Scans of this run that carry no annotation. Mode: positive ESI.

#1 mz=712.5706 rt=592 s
125.022:69 149.059:128 169.052:71 177.054:77 195.064:213 221.042:452 223.062:138 239.056:999 240.056:135 241.068:375 257.068:98 297.135:78 313.124:100 425.247:51

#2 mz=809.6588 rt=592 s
169.051:149 244.131:104 246.151:181 290.138:277 294.134:100 308.150:90 316.116:102 318.130:209 334.129:187 336.144:999 337.151:129 392.202:182 424.270:143 554.413:90

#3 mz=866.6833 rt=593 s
477.293:25 533.254:479 592.268:496 593.275:999 594.276:30 761.604:69 762.603:35

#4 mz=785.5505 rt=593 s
115.110:345 173.153:999 184.074:549 214.153:482 231.198:482 233.173:322 289.237:232 291.139:246 297.137:217 336.142:326 429.282:287 445.313:311 680.538:244 785.548:819

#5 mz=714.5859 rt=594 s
151.074:104 169.050:270 195.064:172 197.082:211 221.044:387 223.060:250 224.064:67 239.055:175 241.071:999 242.076:156 257.068:66 297.136:179 313.130:48 315.140:132

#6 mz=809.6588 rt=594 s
169.050:133 244.130:161 246.150:359 274.142:103 290.139:508 292.153:144 308.152:92 318.134:184 336.143:999 337.153:167 354.154:143 392.203:233 424.269:98 809.659:113

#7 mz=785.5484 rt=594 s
115.116:119 173.153:680 175.132:136 185.131:255 231.198:335 232.201:127 336.142:121 392.263:208 521.394:207 522.406:470 523.395:119 736.599:252 737.584:142 785.558:999

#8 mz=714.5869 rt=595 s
151.076:131 169.047:180 195.065:301 197.079:234 221.045:696 223.061:210 239.054:410 241.070:999 242.073:121 257.068:94 259.078:90 297.142:91 313.127:130 315.142:83

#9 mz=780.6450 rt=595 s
173.153:232 279.133:156 297.144:70 336.144:75 391.259:999 392.261:211 409.269:469 521.394:730 522.399:252 623.461:81 651.527:120 652.530:72 735.585:223 736.591:136

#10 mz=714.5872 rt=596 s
151.076:200 169.050:245 169.083:98 195.065:135 197.081:107 221.045:912 223.058:263 239.056:642 241.070:999 242.074:133 295.115:106 297.134:135 313.130:106 315.147:142

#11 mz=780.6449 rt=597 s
117.092:100 173.153:553 231.195:112 279.133:221 336.141:111 391.260:999 392.261:116 409.272:290 410.271:162 521.396:736 522.397:331 651.527:100 735.590:320 736.592:119

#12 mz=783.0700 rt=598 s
115.111:237 173.154:999 175.134:160 185.134:272 214.156:224 231.198:328 232.201:143 233.175:120 289.233:120 336.147:196 371.240:125 391.258:154 429.280:142 521.396:276

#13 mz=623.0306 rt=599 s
287.948:76 331.951:72 349.968:93 371.968:81 393.970:188 413.977:83 415.972:148 457.983:100 475.992:152 477.989:449 540.003:999 541.003:98 558.016:358 623.031:905

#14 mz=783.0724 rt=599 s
115.109:177 173.154:999 175.133:200 184.076:146 185.137:124 214.160:140 231.195:271 233.176:249 249.203:163 255.154:106 347.282:111 429.287:111 430.285:101 601.416:141

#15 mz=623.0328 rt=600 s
287.944:116 351.960:167 373.963:108 393.970:238 395.965:102 413.973:126 415.968:162 455.987:214 475.989:107 477.989:365 540.010:974 541.019:107 558.010:292 623.033:999

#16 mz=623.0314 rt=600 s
289.941:132 291.933:84 331.951:189 333.945:84 393.971:206 413.978:108 415.960:96 455.986:157 475.993:189 477.987:340 540.007:999 541.013:148 558.014:193 623.033:545

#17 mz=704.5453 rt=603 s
190.122:418 226.125:106 245.118:307 263.128:120 276.159:184 286.144:701 304.152:616 305.161:115 322.165:999 350.162:419 434.286:351 435.292:166 462.285:342 704.547:273

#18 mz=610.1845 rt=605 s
167.056:564 239.094:786 240.096:176 281.051:131 285.010:643 299.062:769 300.064:171 303.022:163 355.068:999 356.071:409 357.068:177 415.037:175 418.995:309 419.995:158

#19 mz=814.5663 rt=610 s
115.112:335 173.155:999 174.157:131 175.130:92 185.136:365 214.156:321 231.195:361 233.184:77 289.229:86 311.213:81 371.238:128 429.291:120 430.310:76 814.570:659

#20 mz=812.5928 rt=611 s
115.112:383 117.092:176 173.152:999 175.132:141 214.157:167 231.196:271 233.172:121 249.207:113 255.150:86 307.248:79 369.257:95 427.294:82 554.420:88 601.444:73

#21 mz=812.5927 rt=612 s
115.114:123 117.090:82 173.154:999 174.159:168 175.137:100 214.154:260 231.196:435 233.174:179 249.206:91 291.216:103 308.258:73 372.250:75 429.275:112 554.427:79

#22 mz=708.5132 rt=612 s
439.202:180 440.214:65 495.265:999 496.267:285 551.327:943 552.330:365 553.337:111 607.392:839 608.393:384 609.395:121 663.453:406 664.462:276 665.463:100 706.599:89

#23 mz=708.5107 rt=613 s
439.203:165 440.206:40 495.265:923 496.269:322 497.272:50 551.327:999 552.333:317 553.335:77 607.391:772 608.395:304 609.400:71 663.453:478 664.458:207 665.461:55

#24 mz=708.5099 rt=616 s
439.203:176 440.206:46 495.265:959 496.268:290 497.271:48 551.327:999 552.330:346 553.334:68 607.389:819 608.393:325 609.396:74 663.451:509 664.455:227 665.459:53

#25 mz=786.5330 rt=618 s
122.091:83 123.092:121 124.088:999 125.090:165 184.072:238 191.176:95 331.305:58 483.449:73 496.259:70 718.583:70 720.631:54 741.437:54 758.582:54

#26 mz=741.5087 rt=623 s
119.088:43 126.140:59 197.078:54 273.198:37 283.265:41 310.311:54 324.265:46 352.250:79 407.292:43 408.308:79 454.321:38 482.390:86 589.185:41 741.499:999

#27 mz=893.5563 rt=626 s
539.241:999 540.246:440 541.239:62 583.225:56 584.241:29 611.244:32 612.248:25 615.255:348 616.261:154 617.253:22 893.556:289

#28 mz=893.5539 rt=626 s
539.240:999 540.243:358 541.246:76 551.223:27 552.231:30 570.265:28 583.235:41 611.249:67 612.262:41 614.245:33 615.255:307 616.258:107 890.546:37 893.557:207

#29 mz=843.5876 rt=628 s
115.111:115 117.090:266 173.153:999 174.160:176 175.131:105 214.154:163 231.194:390 272.196:112 289.237:134 295.089:183 313.090:229 347.277:160 369.154:453 371.250:156

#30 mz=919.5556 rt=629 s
477.261:290 506.260:217 519.275:228 536.236:304 563.270:234 578.289:549 579.291:408 607.250:216 622.282:755 639.275:334 901.546:380 902.549:417 917.568:277 919.563:999

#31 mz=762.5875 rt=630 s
199.108:73 279.148:70 280.156:91 288.122:115 295.210:72 306.136:69 336.216:79 380.206:166 448.336:96 492.325:97 493.330:85 606.476:205 650.468:135 762.590:999

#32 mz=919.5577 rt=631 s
506.267:391 507.276:294 519.232:267 535.262:392 536.239:278 578.289:857 579.295:442 604.269:468 622.273:325 639.283:349 651.279:288 901.545:321 902.557:280 919.559:999

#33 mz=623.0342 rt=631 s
274.929:120 291.939:139 329.963:180 331.955:249 393.972:289 415.970:186 416.953:124 455.988:282 475.991:241 477.991:392 540.004:999 540.999:140 558.018:359 623.031:901

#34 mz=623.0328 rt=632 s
331.952:199 351.960:132 352.949:136 353.958:101 393.973:192 413.976:256 415.969:184 455.987:279 475.992:388 477.990:444 540.007:999 541.012:147 558.023:260 623.034:720

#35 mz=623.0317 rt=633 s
289.938:102 311.943:118 331.950:161 351.960:120 393.972:346 395.967:131 415.974:153 455.978:153 475.993:218 477.997:274 540.006:999 541.005:141 558.016:369 623.032:792

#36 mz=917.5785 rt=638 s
476.254:88 531.246:160 552.270:99 579.263:173 591.261:999 592.266:325 607.247:162 639.287:155 640.285:147 659.286:107 677.303:289 678.303:146 885.560:167 917.583:222

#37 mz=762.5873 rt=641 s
262.140:65 288.131:102 306.134:103 362.196:96 382.226:64 408.204:60 426.212:70 464.264:68 474.323:58 538.336:124 604.456:75 650.460:362 651.472:77 762.585:999

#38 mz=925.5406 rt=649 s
158.963:97 539.252:127 540.264:80 597.243:76 657.277:98 682.273:145 683.280:999 684.291:374 685.280:77 893.503:99 893.567:64 907.526:113 923.513:74 925.537:216

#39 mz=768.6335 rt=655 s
135.117:79 147.084:68 149.060:232 177.057:113 184.079:63 195.001:311 198.964:66 221.042:180 239.055:999 240.053:109 241.077:72 257.068:401 369.197:90 669.650:64

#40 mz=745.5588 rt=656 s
115.072:52 195.005:165 203.176:107 245.190:57 251.231:60 364.323:64 381.315:58 475.309:52 504.300:63 521.295:124 621.479:51 633.433:282 634.429:112 745.558:999

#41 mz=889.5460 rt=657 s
190.897:53 533.215:233 534.225:105 551.241:57 561.204:105 575.269:69 593.238:999 594.242:306 595.244:67 608.265:43 610.248:62 611.246:429 612.250:78 887.565:243

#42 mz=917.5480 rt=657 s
517.225:82 535.228:92 551.218:90 552.235:513 579.231:207 580.219:111 595.245:173 611.265:91 621.239:236 622.232:85 639.242:999 640.246:410 641.252:97 900.528:261

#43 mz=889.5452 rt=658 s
451.198:44 533.214:188 534.225:134 552.229:54 561.214:83 592.247:61 593.239:999 594.246:325 595.238:61 595.271:43 610.235:114 611.246:356 612.252:197 887.564:75

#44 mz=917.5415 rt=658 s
503.253:149 517.228:332 518.225:179 552.246:456 553.250:149 579.220:182 595.257:152 621.232:331 622.243:277 639.247:999 640.247:568 899.545:237 900.529:247 917.541:321

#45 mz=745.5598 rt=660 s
107.049:123 167.061:163 175.148:132 194.998:151 241.067:296 304.191:125 407.379:166 521.312:184 523.310:229 633.437:293 634.419:126 635.448:639 636.459:305 745.550:999

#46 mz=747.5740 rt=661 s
170.051:50 205.127:45 223.061:68 229.114:40 242.072:77 259.082:51 633.426:101 634.431:82 635.449:359 636.455:64 689.552:40 745.388:46 745.567:184 747.575:999

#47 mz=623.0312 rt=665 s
149.047:89 287.943:117 329.959:180 331.953:104 351.964:130 393.976:135 415.967:141 455.990:139 475.991:260 477.987:340 540.007:999 541.007:104 558.009:251 623.035:857

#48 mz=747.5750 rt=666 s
147.118:51 409.177:33 409.341:41 521.288:33 522.324:55 523.317:41 524.316:33 524.354:35 575.498:33 633.437:148 635.451:126 745.492:41 745.559:256 747.571:999

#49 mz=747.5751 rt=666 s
119.089:36 195.011:35 227.193:35 299.070:73 324.076:34 409.271:34 609.274:34 633.439:80 635.439:189 636.449:140 745.508:69 745.560:196 747.574:999

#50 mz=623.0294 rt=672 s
209.952:122 311.946:215 331.949:233 351.959:139 371.967:117 393.975:230 413.975:118 415.994:112 475.992:301 477.992:425 540.005:710 541.010:120 558.024:318 623.031:999

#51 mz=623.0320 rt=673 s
269.947:236 274.923:140 331.961:271 372.957:143 393.968:200 395.966:211 413.974:183 455.982:158 475.994:274 477.992:534 540.009:999 558.022:347 621.402:134 623.034:935

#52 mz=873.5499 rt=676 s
175.140:21 503.251:64 517.216:24 533.253:26 535.232:644 536.240:184 537.240:30 592.280:28 594.245:335 595.253:999 596.197:25 596.258:437 597.257:85 873.549:549

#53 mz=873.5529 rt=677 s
534.257:21 535.234:722 536.241:195 537.239:31 567.247:25 592.286:24 594.245:255 595.255:999 596.258:336 597.261:83 873.552:421

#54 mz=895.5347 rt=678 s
125.134:24 541.220:999 542.224:274 543.224:79 557.200:27 585.204:51 616.224:25 617.243:168 618.007:25 618.239:92 619.217:31 687.409:28 891.577:33 895.537:164

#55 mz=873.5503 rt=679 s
368.207:29 480.343:27 481.321:28 498.343:28 533.251:29 535.233:624 536.241:211 537.241:44 593.277:44 594.247:318 595.254:999 596.259:365 597.255:58 873.548:408

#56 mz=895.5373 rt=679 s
541.221:999 541.354:39 542.224:381 543.220:84 585.206:130 617.238:243 618.250:93 623.237:49 748.539:40 792.546:48 895.537:102

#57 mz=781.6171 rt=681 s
159.110:49 173.148:47 177.166:51 184.070:54 191.167:47 229.198:51 283.258:47 359.279:48 398.096:55 429.291:47 570.367:47 674.993:60 738.412:55 781.611:999

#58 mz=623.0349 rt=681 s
292.004:114 309.954:137 393.966:253 413.982:145 415.961:113 435.974:109 455.987:245 457.989:185 475.992:151 476.999:105 477.988:200 540.011:914 558.013:221 623.032:999

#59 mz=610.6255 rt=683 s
167.053:41 224.120:58 281.298:117 282.281:999 283.285:126 296.268:40 299.303:216 300.312:146 309.324:145 310.274:40 310.311:717 311.316:173 327.332:233 565.580:99

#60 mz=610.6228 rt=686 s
281.294:217 282.279:910 283.284:220 284.286:26 299.302:395 300.311:131 309.326:231 310.309:999 311.314:207 312.314:31 327.336:283 328.336:120 565.564:170 566.563:42

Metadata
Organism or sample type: Atta texana
Mass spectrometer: maXis
Extract: dichloromethane-methanol (2:1)
Setting: fungus garden layer B
Material: fungus garden
Method: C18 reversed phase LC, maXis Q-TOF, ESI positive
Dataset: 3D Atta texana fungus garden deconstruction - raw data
